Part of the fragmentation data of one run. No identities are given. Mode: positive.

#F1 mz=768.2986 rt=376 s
strong (>30%): 184.0733 758.5667 759.5707 760.5748
medium (5-30%): 185.0756

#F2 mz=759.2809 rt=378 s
strong (>30%): 184.0730
medium (5-30%): 125.0000 185.0754
weak (<5%): 86.0979 496.3375 756.1316 757.1310

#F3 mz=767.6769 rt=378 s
strong (>30%): 758.5668 759.5709
medium (5-30%): 184.0735

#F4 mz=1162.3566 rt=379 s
strong (>30%): 758.5677 808.5812
medium (5-30%): 184.0731 759.5730 782.5651 784.5846
weak (<5%): 780.5486 781.5494 783.5701 1162.3425

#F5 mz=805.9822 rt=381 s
strong (>30%): 184.0729 784.5818 785.5846
medium (5-30%): 786.5879
weak (<5%): 185.0751 758.5675 759.5694 783.5707

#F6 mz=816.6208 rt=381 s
strong (>30%): 184.0724 758.5656
medium (5-30%): 808.5764
weak (<5%): 782.5589

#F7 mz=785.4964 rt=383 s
strong (>30%): 184.0740
medium (5-30%): 125.0006 185.0770 783.0640
weak (<5%): 86.0985

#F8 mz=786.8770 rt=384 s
strong (>30%): 184.0740 185.0770
medium (5-30%): 125.0009 186.0786 784.0624
weak (<5%): 86.0981

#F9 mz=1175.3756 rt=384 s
strong (>30%): 758.5686 784.5828 808.5839
medium (5-30%): 184.0732 746.5682 747.5727 782.5667 785.5867 786.5953 806.5653
weak (<5%): 748.5820 759.5644 780.5465 783.5698 807.5673

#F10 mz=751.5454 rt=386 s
strong (>30%): 579.5312
medium (5-30%): 610.5308 751.5545
weak (<5%): 327.2830 327.2936 360.2549 610.5613

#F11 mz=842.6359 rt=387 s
strong (>30%): 784.5819
medium (5-30%): 184.0726 842.6303

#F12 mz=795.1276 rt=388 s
strong (>30%): 184.0730 784.5811 785.5856 786.5880 787.5919
medium (5-30%): 185.0774 186.0781 605.5493 788.5971
weak (<5%): 125.0009 579.5321

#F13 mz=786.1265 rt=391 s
strong (>30%): 184.0731
medium (5-30%): 185.0759
weak (<5%): 86.0975 124.9997 783.0637

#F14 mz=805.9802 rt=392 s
strong (>30%): 184.0726 784.5799 785.5833
weak (<5%): 185.0762 786.5983 796.5797 797.5782

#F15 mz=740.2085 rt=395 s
strong (>30%): 184.0741 731.5940
medium (5-30%): 185.0797 186.0806 737.6014 737.6263

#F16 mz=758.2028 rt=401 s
strong (>30%): 184.0732
weak (<5%): 124.9996 739.6073

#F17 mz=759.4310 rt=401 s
strong (>30%): 184.0729
medium (5-30%): 185.0754
weak (<5%): 86.0986 124.9985 186.0801 740.6005

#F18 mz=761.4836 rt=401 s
strong (>30%): 184.0729
medium (5-30%): 124.9997 185.0757 759.1335
weak (<5%): 86.0975

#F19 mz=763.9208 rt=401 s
strong (>30%): 184.0731 185.0762 186.0773
weak (<5%): 124.9998 187.0801 761.1376

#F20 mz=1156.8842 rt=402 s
strong (>30%): 760.5812
medium (5-30%): 184.0730 757.6196 758.6027 759.5666 761.5902 792.5817
weak (<5%): 758.5519 759.5923 759.6273 762.5778 782.5649 794.6145 1156.8937

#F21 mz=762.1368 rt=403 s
strong (>30%): 184.0732
medium (5-30%): 124.9997 185.0760
weak (<5%): 86.0973 759.1385

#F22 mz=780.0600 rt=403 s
strong (>30%): 780.0583
medium (5-30%): 184.0734 478.3299 504.3387 577.5231 578.5227 596.5342 651.4401 651.9404 760.5839 761.5913
weak (<5%): 125.0043 419.2401 478.2593 478.2716 479.3185 491.2992 504.2530 505.3518 518.2747 523.8270 526.3033 597.4551 638.4319 638.9243 639.5403 640.2859 666.3017 713.4471 720.5238 732.5786 739.4446 750.5320 761.5676 761.6241 762.5950

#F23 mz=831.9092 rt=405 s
strong (>30%): 184.0726 810.5964 811.6003
medium (5-30%): 185.0760 744.5890
weak (<5%): 794.5959

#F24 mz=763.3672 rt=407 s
strong (>30%): 184.0736
medium (5-30%): 185.0769 186.0780 748.5884 760.5844
weak (<5%): 125.0004

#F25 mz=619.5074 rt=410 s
strong (>30%): 619.5062
medium (5-30%): 241.0819 297.1433 353.2142 507.3816 563.4431
weak (<5%): 125.1324 243.1040 255.1003 282.1266 297.1644 299.1700 311.1632 325.2189 339.1872 341.2174 479.3537 535.4201 591.4710

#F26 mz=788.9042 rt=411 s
strong (>30%): 184.0732 185.0760
medium (5-30%): 125.0001 186.0779 786.0752
weak (<5%): 86.0977 525.3744

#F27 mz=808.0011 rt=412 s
strong (>30%): 184.0734 786.6003 787.6033
weak (<5%): 185.0759 788.6041

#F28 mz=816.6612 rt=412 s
strong (>30%): 184.0739 786.5824 786.6117 787.6014 788.6061 810.5977 811.6025 812.5975
medium (5-30%): 124.9991 185.0790 186.0780 627.5912 631.5521 787.6296 810.6233 811.6641
weak (<5%): 187.0874 506.3640 757.5154

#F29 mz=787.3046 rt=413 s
strong (>30%): 184.0734
medium (5-30%): 124.9999 185.0758
weak (<5%): 86.0979 524.3694 784.0718

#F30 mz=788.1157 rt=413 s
strong (>30%): 184.0732 185.0762
medium (5-30%): 125.0001 785.0720
weak (<5%): 86.0978

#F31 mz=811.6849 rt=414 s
strong (>30%): 184.0732 185.0761
medium (5-30%): 808.9911
weak (<5%): 86.0978 124.9999

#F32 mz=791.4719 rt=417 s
strong (>30%): 184.0740 185.0770 186.0775 775.5875 776.6093 787.6147
medium (5-30%): 86.0970 187.0819 605.5399 605.5734 606.5550 606.5698 611.5757 625.5068 737.4913 760.5676 774.5956 777.6102 786.5862 786.6128 788.6110 788.6375 789.6180
weak (<5%): 164.0072 777.6342 787.5618 787.5816 789.5910 789.6385

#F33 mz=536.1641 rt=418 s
strong (>30%): 281.0511 503.1075 536.1635
medium (5-30%): 147.0638 149.0451 221.0843 223.0588 265.0181 299.0643 326.9668 341.0182 415.0369 519.1342
weak (<5%): 73.0464 207.0338 239.0922 283.0338 344.9757

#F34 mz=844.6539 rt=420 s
strong (>30%): 786.5980
medium (5-30%): 184.0731

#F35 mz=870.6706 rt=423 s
strong (>30%): 812.6147
medium (5-30%): 184.0733 870.6602

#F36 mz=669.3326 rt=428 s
strong (>30%): 264.2690 669.3309
medium (5-30%): 282.2785 295.2945
weak (<5%): 252.2675 295.3164

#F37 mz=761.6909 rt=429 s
strong (>30%): 184.0733
medium (5-30%): 185.0758 186.0772
weak (<5%): 125.0006 743.6262

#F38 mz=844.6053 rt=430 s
strong (>30%): 786.6003 844.6106
medium (5-30%): 184.0720 659.5936 784.5789 785.5358 786.6577
weak (<5%): 125.0037 492.3297 579.5506 661.5486 682.6226 725.5004 725.5403 784.0482 834.5746

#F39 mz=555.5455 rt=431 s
strong (>30%): 265.2711 266.2772 537.5402
medium (5-30%): 264.2725 267.2790 284.2877 285.2840 507.5283 519.5275 535.5177 536.5294 555.5519
weak (<5%): 252.2721 254.2721 282.2735 283.2886 370.3545 517.5178

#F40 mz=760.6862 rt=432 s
strong (>30%): 184.0734
medium (5-30%): 185.0762 742.6278
weak (<5%): 124.9997 758.1978

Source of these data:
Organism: Homo sapiens
This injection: time: visit 4; clinical group: metabolic syndrome; material: plasma
Project: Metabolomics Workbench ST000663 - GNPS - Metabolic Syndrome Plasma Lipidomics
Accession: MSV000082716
